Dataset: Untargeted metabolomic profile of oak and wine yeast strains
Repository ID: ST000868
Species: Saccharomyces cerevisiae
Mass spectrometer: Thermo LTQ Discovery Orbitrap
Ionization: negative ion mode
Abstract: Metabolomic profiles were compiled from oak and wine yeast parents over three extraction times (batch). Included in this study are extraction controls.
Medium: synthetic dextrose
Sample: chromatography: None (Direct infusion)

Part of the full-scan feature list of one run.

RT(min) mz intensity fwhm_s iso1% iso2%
0.23 307.085 1.4e5 3 - -
0.23 168.992 9.7e4 8 - -
0.23 194.947 9.1e4 6 - -
0.23 228.919 8.1e4 5 - -
0.23 354.152 8.1e4 4 - -
0.23 555.156 7.8e4 3 - -
0.23 281.979 5.4e4 5 - -
0.23 188.057 5.4e4 3 - -
0.23 302.968 5.3e4 6 - -
0.23 154.063 5.2e4 6 - -
0.23 246.067 4.5e4 3 - -
0.23 129.020 4.1e4 4 - -
0.23 325.934 4.0e4 4 - -
0.23 456.911 3.7e4 3 - -
0.23 369.121 3.4e4 3 - -
0.23 306.089 3.2e4 4 - -
0.23 145.062 1.2e6 10 6 -
0.23 179.057 1.0e6 9 6 -
0.23 359.120 5.9e5 5 11 -
0.23 325.126 4.2e5 4 - -
0.23 113.025 3.7e5 14 - -
0.23 143.035 1.3e5 14 - -
0.23 156.991 1.1e5 8 - -
0.23 141.018 1.0e5 7 - -
0.23 215.034 8.6e4 4 - -
0.23 217.012 6.8e4 7 - -
0.23 187.042 6.3e4 5 - -
0.23 115.041 5.5e4 9 - -
0.23 244.893 5.0e4 5 - -
0.23 284.099 4.7e4 3 - -
0.23 341.907 3.7e4 3 - -
0.23 201.039 3.6e4 5 - -
0.23 149.046 3.5e4 4 - -
0.23 320.988 3.3e4 2 - -
0.24 184.002 1.7e5 9 - -
0.24 118.052 8.0e4 11 - -
0.24 336.962 6.8e4 7 - -
0.24 158.971 5.8e4 8 - -
0.24 205.053 5.2e4 15 - -
0.24 139.008 4.8e4 5 - -
0.24 317.762 2.6e4 3 - -
0.25 161.046 2.0e5 12 - -
0.25 168.028 1.4e5 7 - -
0.25 361.008 5.8e4 6 - -
0.25 352.936 5.0e4 4 - -
0.25 783.002 3.5e4 4 - -
0.26 183.018 7.9e4 8 - -
0.26 167.044 6.1e4 11 - -
0.28 153.017 5.6e4 6 - -
0.28 104.036 5.4e4 7 - -
0.28 216.125 4.5e4 4 - -
0.28 252.886 3.9e4 12 - -
0.28 142.997 2.3e4 5 - -
0.28 131.036 6.6e4 15 - -
0.29 290.842 6.4e4 10 - -
0.29 486.007 5.6e4 4 - -
0.29 199.002 2.4e4 3 - -
0.30 281.108 7.4e4 10 - -
0.30 268.860 5.5e4 6 - -
0.30 256.855 4.8e4 11 - -
0.30 346.838 4.5e4 3 - -
0.30 196.766 2.8e4 4 - -
0.31 680.365 4.2e4 9 - -
0.31 216.956 3.6e4 3 - -
0.31 127.038 3.4e4 10 - -
0.31 240.881 2.5e4 9 - -
0.32 141.054 3.2e4 9 - -
0.32 76.970 7.6e5 8 - -
0.32 308.928 5.0e4 18 - -
0.32 304.849 4.2e4 9 - -
0.32 782.994 3.9e4 23 - -
0.32 302.891 3.4e4 14 - -
0.32 147.068 2.9e4 5 - -
0.33 195.087 5.6e4 22 - -
0.33 154.916 5.1e4 9 - -
0.34 238.860 7.2e4 15 - -
0.34 211.061 5.3e4 21 - -
0.34 235.041 4.3e4 9 - -
0.34 330.864 4.3e4 10 - -
0.35 288.875 5.7e4 16 - -
0.35 295.265 3.5e4 10 - -
0.37 220.888 8.5e5 15 - -
0.37 254.875 1.9e5 15 - -
0.37 276.854 1.7e5 11 - -
0.37 270.849 1.0e5 7 - -
0.37 318.901 9.7e4 9 - -
0.38 94.981 2.9e6 29 - -
0.38 137.028 2.0e6 24 - -
0.38 160.950 3.7e5 10 - -
0.38 236.862 3.3e5 12 - -
0.38 116.960 2.9e5 8 - -
0.38 192.994 2.4e5 18 - -
0.38 342.826 1.9e5 11 - -
0.38 157.064 1.9e5 17 - -
0.38 173.105 1.8e5 17 - -
0.38 159.007 1.7e5 15 - -
0.38 320.844 1.4e5 11 - -
0.38 198.906 1.2e5 9 - -
0.38 222.886 1.1e5 15 - -
0.38 196.963 7.2e4 15 - -
0.38 336.818 6.3e4 11 - -
0.38 348.827 5.3e4 13 - -
0.38 316.879 4.5e4 3 - -
0.38 404.827 4.4e4 8 - -
0.38 132.937 4.0e4 9 - -
0.39 358.800 8.1e4 12 - -
0.39 278.853 4.2e4 6 - -
0.40 57.035 1.0e5 3 - -
0.41 302.927 1.7e5 15 - -
0.41 78.967 2.8e4 4 - -
0.41 274.869 2.7e4 4 - -
0.41 311.296 4.8e4 11 - -
0.41 241.218 2.8e4 5 - -
0.42 230.950 5.6e4 21 - -
0.42 77.970 3.9e4 19 - -
0.44 115.017 1.5e5 14 - -
0.45 195.751 8.1e4 25 - -
0.45 344.824 5.3e4 9 - -
0.45 262.878 4.4e4 17 - -
0.45 143.108 4.3e4 13 - -
0.45 188.903 4.2e4 11 - -
0.45 66.086 2.5e4 15 - -
0.46 304.870 1.1e5 16 - -
0.46 192.904 9.8e4 21 - -
0.46 354.832 5.6e4 12 - -
0.46 150.948 5.3e4 21 - -
0.46 366.845 4.0e4 7 - -
0.46 376.814 4.0e4 6 - -
0.47 260.880 2.7e5 18 - -
0.48 195.747 5.5e4 9 - -
0.48 680.306 5.2e4 9 - -
0.48 196.816 3.5e4 16 - -
0.49 279.002 3.9e4 10 - -
0.49 399.759 2.9e4 4 - -
0.49 294.867 2.7e4 3 - -
0.49 399.766 2.6e4 5 - -
0.50 276.980 3.3e4 7 - -
0.50 250.907 4.5e4 6 - -
0.50 216.005 4.1e4 4 - -
0.51 680.235 4.2e4 4 - -
0.52 311.296 3.6e4 4 - -
0.54 382.819 4.8e4 14 - -
0.54 328.850 2.7e4 3 - -
0.59 680.270 3.3e4 2 - -
0.60 360.839 3.4e4 3 - -
0.60 358.881 2.9e4 5 - -
0.62 486.011 4.8e4 10 - -
0.62 195.940 2.8e4 3 - -
0.63 783.004 4.2e4 13 - -
0.63 330.864 3.6e4 6 - -
0.64 225.008 4.0e4 7 - -
0.66 680.146 3.5e4 2 - -
0.66 139.036 2.2e4 3 - -
0.67 285.271 3.5e4 6 - -
0.67 439.275 2.5e4 4 - -
